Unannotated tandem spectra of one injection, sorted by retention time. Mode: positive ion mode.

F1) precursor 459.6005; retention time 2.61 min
97.024:14 110.067:11 112.049:66 125.031:9 127.083:11 129.102:10 136.059:41 137.064:28 152.056:100 153.039:24 158.011:11 164.103:10 171.061:13 173.061:10 176.097:9 176.993:9 193.044:9 211.058:9 213.012:9 215.132:10 225.136:10 232.076:18 252.132:9 298.913:9 310.163:11 313.135:9 325.105:9 330.052:19 348.070:24 349.079:10 364.021:9 365.148:9 428.037:10 444.086:13 453.093:11 457.751:9

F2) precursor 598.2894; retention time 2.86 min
86.058:18 113.053:20 117.071:16 136.058:15 147.111:15 152.054:32 155.081:17 183.113:15 187.073:17 191.063:15 192.076:18 226.118:16 258.110:16 270.108:16 284.137:19 314.131:15 332.077:15 332.153:16 366.144:18 390.216:23 421.661:19 428.204:68 428.700:26 429.201:17 476.147:19 512.330:15 512.420:16 512.816:15 513.234:100 513.738:42 514.233:18 514.732:17 526.140:16 567.635:28 588.269:22 596.272:19

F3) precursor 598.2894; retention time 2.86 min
86.059:6 87.079:9 110.072:8 112.046:6 127.083:7 142.046:7 143.079:6 171.077:16 236.135:7 244.129:6 252.122:7 270.140:7 284.149:6 329.691:7 341.180:6 361.212:8 412.124:7 419.330:7 428.202:51 428.708:15 429.215:11 429.712:7 434.700:7 456.706:7 464.559:9 478.540:7 481.183:8 513.238:100 513.740:38 514.234:21 516.739:7 539.113:7 545.729:8 581.265:7 589.289:7 591.687:6

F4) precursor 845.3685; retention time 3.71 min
149.024:10 152.056:12 203.066:14 213.087:16 230.108:26 258.112:18 277.111:20 290.779:13 322.958:13 341.145:45 342.145:30 373.133:15 423.184:16 424.236:10 440.198:10 442.190:12 443.137:13 470.186:59 471.191:25 488.097:11 521.175:11 524.276:12 544.902:12 551.259:23 552.243:15 618.242:11 619.242:13 635.267:100 636.270:35 637.260:11 664.294:12 680.291:28 683.349:12 735.394:11 836.262:11 838.258:13

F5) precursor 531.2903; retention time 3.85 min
103.049:15 110.070:17 132.096:11 136.071:15 158.133:12 159.074:12 168.063:12 180.110:13 215.138:100 215.170:13 216.142:11 223.112:11 255.206:11 276.007:13 280.154:13 314.149:11 331.164:11 355.155:14 362.206:16 362.233:12 374.183:12 395.195:14 395.994:11 401.021:11 404.008:11 413.970:13 418.207:11 424.233:12 426.331:18 428.221:11 457.759:15 467.215:12 473.263:16 496.280:12 517.254:11 521.222:12

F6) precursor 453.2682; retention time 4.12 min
129.098:12 132.108:13 154.940:10 158.140:10 172.057:12 174.082:16 186.128:11 188.153:11 195.055:15 197.131:12 198.128:10 198.190:10 203.134:11 215.147:11 229.155:100 230.158:17 235.116:14 263.145:14 265.074:10 266.117:10 267.188:13 268.180:10 279.130:10 281.133:10 284.117:10 308.024:11 313.036:10 327.852:13 332.167:13 334.154:10 338.157:13 351.165:10 361.223:14 365.999:10 409.235:10 425.252:10

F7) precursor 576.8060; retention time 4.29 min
78.917:17 86.927:19 120.077:36 129.100:15 130.050:19 166.087:19 171.058:14 184.067:18 219.147:100 220.150:28 221.781:15 237.065:18 245.186:18 247.145:40 259.191:21 279.163:16 287.107:17 288.209:17 329.138:17 343.156:15 378.211:16 397.169:14 418.211:16 424.519:16 427.206:14 443.252:17 463.129:15 477.923:14 480.651:17 489.125:15 505.276:17 509.687:17 522.457:14 564.315:33 565.309:25 572.285:16

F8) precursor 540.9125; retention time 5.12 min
107.046:21 110.072:27 121.031:19 130.096:16 153.099:16 154.994:15 166.092:16 183.108:15 210.069:23 228.026:15 230.021:15 252.274:16 258.034:15 299.114:16 309.173:15 318.948:17 324.152:16 332.208:15 340.182:15 352.950:81 354.948:100 355.953:30 373.276:22 379.032:84 380.029:22 381.034:54 382.036:28 383.036:15 390.711:19 413.056:16 442.920:19 442.953:17 444.914:17 457.948:16 489.280:17 540.914:34

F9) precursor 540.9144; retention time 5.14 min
60.927:7 105.036:6 153.000:33 164.850:6 181.061:11 183.011:6 184.088:7 200.954:14 202.950:12 210.062:19 211.071:10 226.064:9 229.021:6 243.161:6 298.092:7 303.166:7 304.944:7 337.913:6 338.684:6 352.949:98 353.951:19 354.946:89 355.222:7 355.949:15 379.032:100 380.034:39 381.031:91 381.120:6 382.035:17 442.930:10 444.924:13 446.921:6 459.947:6 460.942:7 538.915:21 540.910:40

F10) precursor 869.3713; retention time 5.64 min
204.082:9 204.105:9 205.088:11 261.108:8 281.129:11 313.839:8 322.826:8 345.113:9 351.031:10 359.853:14 368.845:8 384.220:12 388.188:9 395.215:9 437.195:100 438.199:44 439.202:9 440.884:8 453.168:25 453.236:8 453.829:8 454.173:13 455.158:14 455.232:8 481.951:8 553.025:8 566.314:9 593.230:8 606.558:8 606.977:13 607.565:8 608.251:9 609.026:9 640.886:9 663.573:10 775.466:8

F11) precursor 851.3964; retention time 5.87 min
113.128:7 167.080:5 203.013:4 253.722:5 280.710:4 303.069:7 321.242:5 330.192:4 346.203:5 354.343:5 361.216:5 383.153:4 397.177:5 410.189:4 437.082:5 437.195:100 437.275:12 438.195:48 439.200:11 440.709:4 441.243:4 473.120:4 481.292:5 558.790:4 562.494:5 567.957:5 569.801:5 578.202:5 581.126:5 590.474:5 616.184:4 622.968:5 625.118:4 632.960:4 663.112:5 795.325:4

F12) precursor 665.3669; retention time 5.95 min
158.909:10 201.122:10 215.118:16 228.964:11 229.144:14 252.126:13 268.956:12 274.000:13 279.157:10 301.207:13 321.246:13 322.994:13 324.174:11 337.266:12 344.168:14 368.147:18 371.157:13 377.150:10 396.920:10 419.143:11 423.190:10 424.175:13 437.195:100 437.259:19 438.198:66 438.538:10 439.150:12 439.198:42 440.201:10 464.967:12 478.323:10 478.414:11 484.262:13 495.256:16 580.911:12 596.091:15

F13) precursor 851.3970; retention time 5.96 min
119.082:10 135.005:2 159.097:2 187.968:2 190.816:2 281.153:2 303.121:2 307.177:2 413.077:3 416.215:3 423.175:2 437.194:100 438.200:24 439.202:3 494.110:2 589.118:2 842.033:2

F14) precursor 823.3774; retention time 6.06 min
46.928:6 107.083:5 119.085:8 142.938:4 151.109:5 184.075:6 185.088:5 204.085:10 231.095:6 242.173:6 267.120:5 277.339:7 310.204:5 311.119:6 313.103:6 378.869:5 386.240:5 387.190:7 407.191:5 409.179:9 410.182:12 437.194:100 437.257:5 438.197:32 439.198:15 440.104:5 442.723:5 466.154:6 472.934:5 524.213:6 538.919:5 582.142:5 603.553:6 630.886:7 655.077:6 752.244:4

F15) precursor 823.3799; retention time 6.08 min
119.080:9 184.072:10 213.157:12 215.056:10 229.156:9 281.132:16 292.093:11 306.845:10 325.151:10 332.160:10 333.081:11 345.146:13 360.925:9 368.964:9 374.221:10 383.211:12 393.245:17 396.999:11 409.177:20 410.186:11 423.185:12 437.193:100 438.198:47 439.202:18 446.134:10 452.023:11 453.179:13 498.250:13 544.053:10 550.270:10 551.506:10 603.241:9 643.203:13 702.806:12 794.775:10 808.654:11

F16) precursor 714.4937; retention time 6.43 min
120.075:11 121.837:10 133.064:8 135.076:7 176.173:8 182.998:7 185.074:8 207.994:11 252.302:8 282.277:100 283.283:16 298.274:7 299.171:7 300.297:15 301.134:9 302.302:8 303.107:7 303.142:7 304.201:10 308.285:7 334.036:11 405.160:9 413.796:8 415.218:12 418.674:11 419.248:8 437.192:65 438.202:22 438.285:7 447.226:8 523.357:9 548.332:9 566.196:8 575.497:7 577.504:8 601.036:8

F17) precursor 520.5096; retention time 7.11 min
86.093:12 91.052:10 96.043:14 104.107:13 107.048:16 123.056:13 124.999:19 133.083:11 148.988:13 162.944:11 172.055:9 176.089:11 184.072:100 212.992:9 231.065:12 237.237:10 252.269:18 264.267:17 265.175:9 265.273:11 279.220:10 282.282:11 293.216:11 315.133:10 322.255:11 334.171:9 339.293:11 341.305:9 363.748:9 405.293:9 407.135:11 429.774:10 433.283:9 436.273:11 452.717:11 517.376:11

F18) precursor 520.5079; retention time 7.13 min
86.093:12 89.963:11 95.083:9 104.104:11 121.069:11 124.996:19 149.020:9 153.090:12 157.085:10 159.005:11 159.077:10 164.924:15 173.092:10 184.072:100 190.059:9 225.079:9 248.140:10 254.242:12 264.265:23 265.272:21 279.233:13 280.188:9 293.206:14 294.207:10 320.296:12 321.248:14 322.323:11 333.158:10 350.236:12 403.231:10 404.305:10 412.326:10 417.318:9 475.246:10 487.339:9 489.558:9

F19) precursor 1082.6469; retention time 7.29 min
102.049:8 184.076:9 212.099:9 216.055:8 230.814:9 341.304:99 342.307:10 351.225:8 361.220:8 421.266:11 439.138:8 458.134:8 463.083:8 464.313:15 480.338:11 482.323:100 482.403:9 483.328:38 483.392:8 485.319:14 487.597:10 488.300:8 497.309:8 501.232:10 504.308:25 505.304:13 506.310:8 524.382:9 525.381:8 546.354:20 571.359:8 624.267:8 645.291:12 769.588:8 952.216:9 1080.806:8

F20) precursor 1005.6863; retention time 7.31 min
86.095:7 104.106:6 184.074:15 198.053:6 204.085:5 341.304:25 343.306:5 366.144:11 366.300:4 421.238:5 482.327:25 482.372:4 483.327:14 506.365:5 506.467:5 516.672:5 521.064:4 522.549:5 524.223:5 524.371:100 525.374:30 526.287:19 526.384:10 527.305:6 540.897:6 546.358:15 547.291:4 548.352:4 561.227:5 627.507:6 639.017:5 684.658:4 687.238:6 734.216:5 766.602:4 1001.632:4

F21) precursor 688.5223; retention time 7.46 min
89.056:17 98.985:18 133.083:46 133.106:15 151.114:15 163.045:17 168.063:25 177.111:29 181.814:14 184.072:100 184.116:17 200.075:17 204.085:17 221.136:36 239.240:16 267.130:16 271.115:20 292.239:20 293.208:15 301.145:23 309.187:15 319.221:16 319.289:17 338.205:14 339.287:15 373.768:16 390.299:26 411.031:16 413.268:14 423.341:21 459.360:14 485.370:17 503.305:22 539.238:14 551.502:26 630.637:20

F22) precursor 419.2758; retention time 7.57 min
82.940:9 98.979:9 105.036:11 112.046:9 130.073:11 132.099:11 134.064:11 147.115:16 148.120:14 149.019:10 159.083:9 174.930:10 179.080:11 181.040:9 184.067:14 189.927:12 199.095:10 207.143:12 210.989:8 213.053:9 213.160:9 215.150:10 223.049:17 229.003:9 279.116:9 284.087:9 307.191:9 321.150:9 349.265:9 351.259:10 372.259:9 373.234:9 382.717:11 395.223:9 401.308:10 419.277:100

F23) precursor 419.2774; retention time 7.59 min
86.093:10 87.045:8 95.083:8 104.109:8 107.071:9 132.092:6 136.933:6 140.066:8 147.119:14 150.050:7 151.060:8 162.133:7 163.017:7 175.178:8 176.063:7 184.073:24 185.099:7 187.111:6 197.137:7 206.072:7 216.142:8 223.073:10 229.000:6 264.137:8 264.263:8 265.272:7 271.200:11 284.271:10 291.203:7 293.139:12 297.241:8 323.241:7 333.176:10 341.250:8 417.158:7 419.279:100

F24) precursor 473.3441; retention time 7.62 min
96.986:6 113.018:6 120.086:5 129.098:12 134.110:9 139.018:7 142.948:10 164.924:7 167.080:8 176.089:7 184.161:10 185.091:8 190.059:7 203.072:6 203.143:8 204.159:7 227.201:7 229.105:8 233.161:8 264.269:9 277.214:7 280.300:6 304.306:6 345.290:7 354.208:8 383.246:6 383.289:8 410.209:9 418.341:7 425.359:10 426.352:7 429.238:6 434.257:7 452.319:6 455.398:6 473.345:100

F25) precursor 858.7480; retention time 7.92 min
86.992:21 95.079:13 100.066:17 104.121:15 166.062:14 184.073:61 204.084:22 227.060:13 228.747:16 262.253:18 264.236:13 265.261:13 280.257:13 283.018:22 319.213:13 321.210:13 321.240:51 322.026:16 323.134:13 323.222:13 411.179:13 461.266:24 493.986:13 521.826:17 529.194:14 560.501:100 561.249:16 561.510:48 582.387:14 603.525:18 639.467:14 676.662:17 716.659:14 795.672:16 839.703:13 856.511:18

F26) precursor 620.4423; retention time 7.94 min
118.084:16 126.052:17 138.052:14 155.019:15 170.074:14 179.071:20 184.072:36 237.114:16 247.116:14 257.185:18 264.268:27 267.169:26 267.321:16 279.153:15 282.289:25 283.313:15 293.096:17 302.139:15 304.267:22 311.161:21 315.235:17 321.237:76 322.237:28 322.274:15 350.272:19 351.147:15 351.262:20 357.177:16 419.252:15 453.423:15 455.993:17 516.224:15 604.408:20 604.481:18 617.393:15 620.445:100

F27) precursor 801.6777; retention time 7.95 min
97.025:8 111.117:6 121.108:6 131.036:5 184.072:100 184.140:6 185.076:21 185.101:6 194.999:5 264.270:17 265.268:9 271.085:5 305.208:5 327.241:5 347.302:6 356.349:9 377.273:5 439.283:6 460.289:5 461.308:5 462.992:6 515.362:6 558.474:6 560.500:10 602.582:10 603.589:6 604.605:12 621.600:6 631.620:6 650.386:5 656.504:5 656.573:5 661.624:8 741.570:7 757.519:7 782.653:7

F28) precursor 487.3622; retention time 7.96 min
123.116:11 135.116:11 151.028:9 152.095:8 155.009:13 167.152:9 175.152:10 178.115:10 185.031:10 189.126:14 201.103:12 203.067:11 206.192:10 221.169:11 223.097:11 240.099:12 241.159:12 261.227:12 262.910:11 264.273:11 268.268:8 321.242:10 348.252:11 351.233:9 363.202:10 368.697:14 376.852:10 389.341:9 403.366:8 428.378:10 440.839:11 470.400:12 485.129:10 485.346:15 485.523:12 487.359:100

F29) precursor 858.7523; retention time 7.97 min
184.072:45 202.218:10 204.086:22 221.133:10 265.272:21 284.885:9 292.302:10 305.976:10 319.154:12 320.309:10 321.203:22 321.243:44 335.222:11 337.241:10 351.244:9 366.140:20 367.138:11 400.210:10 426.283:8 465.936:11 479.267:9 479.324:9 502.499:9 520.512:9 533.328:9 559.716:9 560.499:100 561.508:53 562.512:26 579.513:9 638.383:9 650.636:9 667.527:9 684.520:10 684.638:10 797.503:9

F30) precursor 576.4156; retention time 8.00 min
89.056:37 101.033:19 114.843:20 115.081:19 123.124:19 139.121:21 142.943:20 144.063:19 159.119:25 169.135:28 227.136:18 233.085:18 235.205:20 249.171:21 261.070:22 264.267:20 266.160:18 267.169:23 271.128:18 273.138:21 280.204:18 301.149:18 305.243:18 307.222:20 307.258:19 321.234:36 333.248:20 334.243:30 337.278:20 348.261:24 395.342:22 395.385:18 439.404:19 457.309:18 573.466:19 576.417:100

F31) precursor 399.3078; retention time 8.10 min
68.064:11 99.116:9 118.082:8 121.099:10 123.113:9 129.075:7 133.101:9 135.076:7 159.072:7 163.141:9 165.105:7 173.131:7 183.119:8 184.077:9 201.159:8 206.092:8 218.125:9 221.154:10 234.130:10 243.139:8 251.110:7 252.088:7 264.262:15 272.160:9 275.235:9 278.154:8 296.300:15 308.219:8 327.068:8 340.354:8 351.303:9 355.260:8 379.214:9 384.329:12 397.391:10 399.309:100

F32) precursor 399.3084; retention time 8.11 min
78.022:8 86.095:7 93.066:7 95.083:10 105.067:7 108.077:6 111.080:7 111.115:9 118.915:6 127.142:8 147.079:9 148.116:7 151.122:7 155.056:8 168.099:8 175.011:7 184.073:20 187.021:6 188.920:9 194.120:7 206.137:6 213.164:7 215.161:7 221.112:6 225.159:7 256.169:5 271.249:5 282.878:6 287.174:7 289.253:5 296.298:10 297.293:5 301.141:5 347.287:5 382.328:6 399.309:100

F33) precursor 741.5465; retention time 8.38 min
90.997:10 127.071:10 133.082:9 141.072:12 152.041:9 164.007:9 172.131:12 184.073:100 197.229:10 203.174:16 204.088:10 216.073:10 247.201:9 264.267:22 295.275:9 339.296:11 347.265:9 390.310:9 393.328:9 397.760:9 410.314:12 417.297:10 419.220:12 466.442:10 551.499:9 558.477:19 599.509:24 600.502:9 603.532:41 604.538:10 605.550:13 605.617:9 616.604:11 682.488:34 683.475:16 741.552:18

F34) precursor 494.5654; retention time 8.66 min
113.104:4 131.127:5 135.000:4 155.103:5 157.077:4 167.178:4 184.073:10 185.074:4 207.100:3 226.079:5 241.178:4 242.279:9 256.275:5 261.224:4 264.267:5 265.249:4 270.315:5 280.230:5 285.294:4 311.157:5 332.221:4 333.277:4 338.915:5 343.265:4 357.196:4 363.190:4 408.222:3 416.347:4 421.306:4 429.329:5 440.822:5 443.346:4 452.090:4 479.253:4 482.579:3 494.565:100

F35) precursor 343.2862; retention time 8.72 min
81.066:8 86.090:9 96.074:9 104.107:9 121.103:11 123.115:8 124.123:8 124.998:13 125.097:9 126.002:9 135.113:9 161.134:10 175.140:10 177.169:8 178.203:9 183.170:9 184.071:100 185.074:13 191.176:10 197.187:9 203.200:13 217.195:10 219.210:8 240.234:15 256.268:11 264.269:39 264.307:9 265.267:15 266.312:8 282.264:8 283.265:9 287.312:8 296.307:16 304.136:8 325.298:9 334.348:9

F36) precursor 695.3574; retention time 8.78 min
56.065:6 86.093:5 115.073:6 119.088:6 139.065:5 146.976:5 155.086:5 184.072:51 185.077:9 186.074:8 283.283:8 335.152:6 337.016:7 340.149:5 365.262:5 393.086:13 397.375:5 520.514:5 525.179:17 526.181:10 542.494:5 552.519:6 581.245:94 582.247:24 582.348:6 583.236:8 601.533:5 637.304:100 637.423:5 638.304:68 639.307:7 657.243:5 658.671:5 658.773:6 659.290:42 692.431:6

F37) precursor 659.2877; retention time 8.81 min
118.082:3 119.082:3 138.051:3 147.113:3 161.081:3 184.067:3 204.087:2 256.275:3 264.273:3 280.261:3 284.318:3 296.228:2 297.105:2 299.188:3 309.172:2 318.660:2 337.029:2 351.284:2 384.402:2 394.083:3 463.865:2 470.122:3 520.514:6 520.573:4 528.198:2 568.463:3 582.242:6 583.247:6 584.248:2 599.385:2 637.319:2 638.309:4 639.312:4 642.371:3 657.500:2 659.288:100

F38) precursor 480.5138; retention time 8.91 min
55.943:6 82.059:8 99.039:6 99.076:5 110.058:7 111.082:7 133.103:8 151.067:6 161.097:7 166.998:6 173.130:6 174.137:7 184.077:7 200.931:7 205.174:8 215.258:6 226.256:5 228.227:6 254.285:15 256.262:16 256.303:7 257.270:6 268.297:8 286.312:7 291.299:8 292.293:9 313.786:6 318.253:7 389.329:6 391.348:6 397.316:6 412.329:7 435.272:6 462.432:7 476.815:8 480.515:100

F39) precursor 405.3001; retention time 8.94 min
94.060:20 107.046:27 111.078:30 119.065:23 120.079:100 124.998:40 129.071:30 138.103:22 149.058:25 151.119:30 166.090:28 169.079:30 182.087:19 183.087:21 184.074:55 185.079:34 195.096:28 210.156:19 220.180:27 221.175:22 235.172:25 250.174:22 251.167:31 264.273:86 265.275:24 271.210:22 273.184:19 284.271:24 291.234:24 293.212:23 359.251:19 364.161:32 365.095:28 375.330:22 403.320:20 405.296:52

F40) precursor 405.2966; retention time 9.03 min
120.077:39 123.113:24 124.086:26 124.995:28 131.084:31 132.099:33 137.066:42 141.126:31 142.936:23 148.123:36 149.019:28 151.111:25 166.082:27 178.123:31 182.093:46 184.072:100 205.191:26 223.142:33 228.146:36 237.178:23 250.185:31 264.266:45 265.035:29 293.018:31 322.240:24 352.269:32 352.702:27 357.196:25 359.299:32 385.316:24 387.351:33 389.400:27 391.352:28 403.319:46 403.442:23 405.298:63

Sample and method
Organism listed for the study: Pseudomonas aeruginosa group
Mass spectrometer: maXis
Sample: material: sputum culture in artificial CF medium; setting: pH 8; health: cystic fibrosis
Title: WinCF pH Experiments
MassIVE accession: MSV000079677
